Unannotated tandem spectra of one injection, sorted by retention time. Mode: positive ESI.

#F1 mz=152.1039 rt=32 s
[89.062,1000] [90.063,287] [91.063,94] [105.060,152] [107.069,129] [109.028,158] [113.040,211] [121.064,444] [122.068,170] [123.096,117] [126.056,99] [133.078,152] [135.032,228] [136.045,199] [137.079,129]

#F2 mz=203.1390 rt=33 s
[84.046,185] [86.096,1000] [98.097,193] [114.974,168] [119.120,227] [124.074,277] [141.010,294] [149.061,370] [159.057,185] [171.021,227] [176.109,269] [181.051,386] [184.065,260] [185.162,185] [186.870,177] [193.038,227] [194.080,277] [197.102,294] [203.141,874]

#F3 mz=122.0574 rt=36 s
[94.072,54] [122.057,1000]

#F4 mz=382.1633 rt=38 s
[84.961,63] [115.952,92] [151.124,86] [153.040,292] [174.040,89] [184.025,332] [201.100,126] [202.040,1000] [215.098,69] [220.048,421] [234.101,77] [254.091,89] [256.961,97] [259.120,77] [281.111,66] [283.097,986] [284.103,117] [288.985,92] [297.027,75] [301.107,387] [336.195,66] [341.034,72] [343.218,66] [348.190,97] [359.046,160] [363.819,92] [380.097,117] [382.166,106]

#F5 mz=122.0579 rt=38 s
[121.081,152] [121.109,38] [122.017,52] [122.058,1000] [122.099,253]

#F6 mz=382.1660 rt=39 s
[100.056,76] [100.072,60] [111.949,72] [136.081,78] [149.093,74] [153.042,172] [153.105,67] [156.034,74] [166.096,96] [178.139,56] [184.029,707] [202.038,217] [203.042,85] [208.123,85] [220.050,432] [221.098,65] [222.052,125] [229.000,60] [231.175,72] [282.123,74] [283.099,1000] [285.084,121] [287.019,58] [301.106,586] [303.086,98] [365.251,60] [380.066,56] [380.135,112]

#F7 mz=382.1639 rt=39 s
[80.946,104] [114.998,92] [120.082,64] [131.118,59] [138.026,130] [153.039,57] [155.047,76] [168.103,57] [184.029,462] [192.061,99] [202.037,813] [220.050,512] [241.056,66] [246.053,64] [267.082,61] [270.065,64] [273.074,85] [283.098,1000] [284.107,104] [285.077,175] [301.068,61] [301.111,321] [302.120,212] [307.010,85] [316.035,68] [345.094,66] [357.201,87] [380.225,66]

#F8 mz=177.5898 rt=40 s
[103.124,875] [106.024,500] [135.032,1000] [146.062,906] [146.962,906] [156.031,750]

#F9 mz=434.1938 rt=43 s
[120.044,36] [127.082,35] [129.144,35] [140.073,41] [144.014,38] [167.053,35] [183.112,36] [201.072,106] [201.156,43] [228.088,36] [240.168,45] [252.019,43] [257.212,80] [267.175,58] [268.167,38] [272.141,56] [276.087,48] [279.080,38] [289.138,51] [289.163,39] [306.125,75] [323.156,38] [323.174,41] [343.214,43] [374.193,49] [376.067,64] [392.174,68] [434.192,1000]

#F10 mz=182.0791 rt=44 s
[79.058,91] [93.062,69] [95.973,91] [97.968,238] [99.947,66] [112.098,106] [113.970,156] [115.956,78] [116.947,69] [117.059,103] [121.075,56] [131.973,88] [132.970,94] [135.071,103] [136.099,56] [139.086,72] [141.958,147] [154.912,56] [157.969,56] [158.979,75] [159.969,312] [163.086,59] [164.073,253] [165.073,94] [177.981,78] [178.082,62] [182.077,1000]

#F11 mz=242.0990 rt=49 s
[97.066,100] [137.966,55] [179.071,58] [188.042,62] [196.104,79] [197.087,79] [206.033,113] [218.001,168] [224.093,65] [225.171,137] [238.035,113] [242.098,1000]

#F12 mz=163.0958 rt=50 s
[87.038,424] [106.063,881] [116.072,441] [117.057,1000] [119.072,407] [132.083,966] [139.984,271]

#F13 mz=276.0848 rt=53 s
[115.042,49] [116.965,39] [125.019,68] [129.104,45] [144.991,37] [150.925,80] [169.084,58] [172.036,58] [173.128,45] [181.039,39] [188.062,45] [207.054,103] [215.058,80] [215.079,83] [215.880,62] [216.068,190] [217.070,68] [228.056,52] [229.048,45] [230.082,37] [232.120,49] [242.149,68] [251.077,76] [257.030,37] [261.071,62] [269.993,37] [272.916,50] [276.086,1000]

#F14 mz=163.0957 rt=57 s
[80.051,219] [87.042,344] [117.059,229] [117.981,250] [130.063,177] [132.083,1000] [151.072,167]

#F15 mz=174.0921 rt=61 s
[81.032,52] [106.050,127] [132.078,72] [139.036,94] [144.045,101] [145.078,59] [147.112,52] [165.007,111] [174.091,1000]

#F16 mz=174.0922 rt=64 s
[105.056,53] [116.074,39] [128.988,74] [130.066,41] [132.000,61] [135.053,112] [139.017,59] [144.082,104] [146.094,33] [150.012,41] [151.019,51] [151.099,74] [151.928,39] [152.114,51] [157.972,65] [161.047,57] [168.023,41] [174.093,1000]

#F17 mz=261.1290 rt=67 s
[84.045,85] [86.096,102] [115.087,108] [116.105,98] [132.095,81] [139.027,58] [140.068,105] [144.101,61] [158.113,68] [163.120,68] [171.107,64] [173.081,85] [178.988,85] [196.101,71] [202.109,64] [211.018,58] [214.014,108] [216.095,71] [217.096,85] [235.039,71] [236.947,95] [237.100,78] [243.137,139] [245.086,78] [248.056,108] [249.940,85] [259.073,64] [261.133,1000]

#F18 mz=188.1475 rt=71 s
[81.071,71] [86.097,352] [100.109,91] [118.933,48] [119.944,53] [121.965,73] [125.062,76] [127.037,61] [128.107,653] [129.112,56] [136.931,66] [145.134,1000] [146.137,167] [153.003,89] [159.019,76] [159.971,78] [162.089,84] [163.942,56] [164.982,71] [169.140,81] [170.082,61] [171.068,56] [179.100,91] [181.952,121] [183.004,61] [188.148,192]

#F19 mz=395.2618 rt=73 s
[97.027,75] [168.066,63] [176.015,52] [207.112,40] [208.122,70] [209.126,1000] [210.132,171] [218.952,56] [252.981,75] [272.058,40] [276.886,63] [326.160,70] [328.030,47] [328.746,80] [392.206,52]

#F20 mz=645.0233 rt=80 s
[199.097,409] [229.106,364] [291.996,545] [297.232,409] [342.995,432] [443.204,568] [475.196,432] [514.062,523] [522.147,659] [533.596,591] [545.007,523] [546.101,432] [566.066,523] [598.575,477] [602.991,1000] [603.466,500] [641.999,364] [642.126,409]

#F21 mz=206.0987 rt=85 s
[84.083,31] [117.055,26] [118.067,168] [121.065,22] [130.067,50] [132.082,72] [142.072,56] [144.080,191] [146.061,539] [147.064,156] [150.004,37] [159.092,159] [160.092,57] [188.069,1000] [189.074,115] [196.969,26] [206.097,21]

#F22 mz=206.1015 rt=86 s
[116.058,21] [117.059,87] [118.065,126] [130.066,39] [132.083,44] [142.063,53] [143.072,98] [144.082,120] [146.060,423] [147.043,21] [147.063,43] [148.063,27] [159.094,106] [159.968,22] [160.091,47] [170.061,35] [175.946,27] [188.070,1000] [189.076,177]

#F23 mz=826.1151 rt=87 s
[188.075,505] [189.075,79] [205.100,233] [206.103,79] [208.922,72] [266.930,105] [272.940,79] [289.950,125] [309.943,92] [395.962,98] [403.476,98] [475.999,95] [479.980,85] [518.924,79] [521.417,95] [540.021,82] [553.020,89] [571.124,92] [585.069,98] [616.245,75] [621.977,125] [622.036,1000] [627.248,92] [645.847,95] [665.996,92] [671.999,92] [689.520,171] [780.797,92]

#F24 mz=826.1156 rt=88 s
[132.085,53] [159.086,63] [188.069,148] [203.069,63] [205.100,498] [206.102,53] [228.906,60] [230.070,83] [240.101,53] [247.926,55] [332.166,73] [351.959,58] [373.950,55] [468.993,85] [516.104,55] [516.537,68] [523.465,63] [540.004,101] [541.022,55] [558.016,98] [571.494,111] [575.006,73] [602.019,63] [622.030,1000] [623.027,131] [660.593,95] [677.026,65] [702.675,60]

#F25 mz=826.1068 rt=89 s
[164.961,80] [173.078,46] [188.073,379] [202.054,69] [205.099,533] [212.916,72] [349.782,67] [373.962,61] [378.976,65] [392.960,57] [421.060,48] [427.494,53] [447.082,69] [475.297,93] [500.964,51] [540.011,101] [541.019,53] [541.091,51] [546.480,67] [574.369,78] [579.519,59] [622.031,1000] [623.035,112] [624.038,82] [644.051,78] [696.816,48] [749.116,63] [752.025,51]

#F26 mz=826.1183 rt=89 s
[188.071,247] [205.071,42] [205.096,182] [205.959,52] [246.937,36] [263.946,42] [274.920,44] [327.104,46] [393.974,59] [395.927,36] [402.117,36] [413.983,61] [439.055,38] [443.764,41] [455.981,41] [477.981,96] [521.405,41] [540.008,73] [540.053,42] [557.055,39] [560.969,58] [614.509,46] [622.026,1000] [623.038,147] [623.841,62] [700.844,41] [731.892,56] [746.634,44]

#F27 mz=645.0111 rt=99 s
[181.071,385] [205.095,292] [225.091,339] [237.003,339] [261.135,308] [263.960,323] [267.029,523] [306.094,585] [338.061,354] [362.928,354] [400.993,354] [428.053,523] [459.053,416] [513.958,246] [519.031,354] [523.052,400] [523.521,569] [524.137,385] [536.411,369] [545.913,246] [566.933,369] [574.530,308] [602.030,246] [605.861,339] [636.074,354] [643.265,354] [645.017,1000]

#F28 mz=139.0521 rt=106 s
[89.059,64] [91.023,107] [97.074,52] [98.062,54] [100.027,78] [100.992,60] [114.021,62] [115.028,52] [116.028,58] [117.040,101] [122.070,54] [124.016,43] [126.042,260] [136.958,41] [139.053,1000]

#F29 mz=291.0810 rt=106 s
[84.081,74] [115.005,90] [151.020,74] [152.078,87] [152.985,71] [159.035,177] [161.997,71] [163.030,125] [173.993,80] [190.053,190] [195.053,74] [197.020,77] [203.056,158] [205.009,103] [218.083,132] [221.069,145] [226.090,80] [229.054,71] [230.085,84] [231.081,154] [244.154,77] [248.031,77] [251.076,80] [265.089,141] [275.091,170] [275.121,106] [289.087,965] [291.084,1000]

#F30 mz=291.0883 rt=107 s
[110.075,137] [111.048,107] [132.038,81] [133.017,196] [136.071,89] [141.098,118] [144.966,118] [161.010,89] [161.042,140] [173.070,85] [177.044,413] [183.046,92] [189.050,140] [199.026,184] [203.018,85] [205.019,328] [205.097,118] [216.102,122] [221.070,151] [222.022,107] [223.025,126] [230.082,188] [232.090,192] [249.040,196] [275.112,114] [276.048,126] [288.902,85] [289.088,1000]

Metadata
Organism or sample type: Homo sapiens
MS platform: maXis
Study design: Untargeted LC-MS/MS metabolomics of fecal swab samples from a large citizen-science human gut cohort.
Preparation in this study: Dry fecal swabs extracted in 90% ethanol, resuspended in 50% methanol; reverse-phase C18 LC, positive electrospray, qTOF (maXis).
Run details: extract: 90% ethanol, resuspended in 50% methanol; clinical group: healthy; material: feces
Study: AmericanGut3K dataset
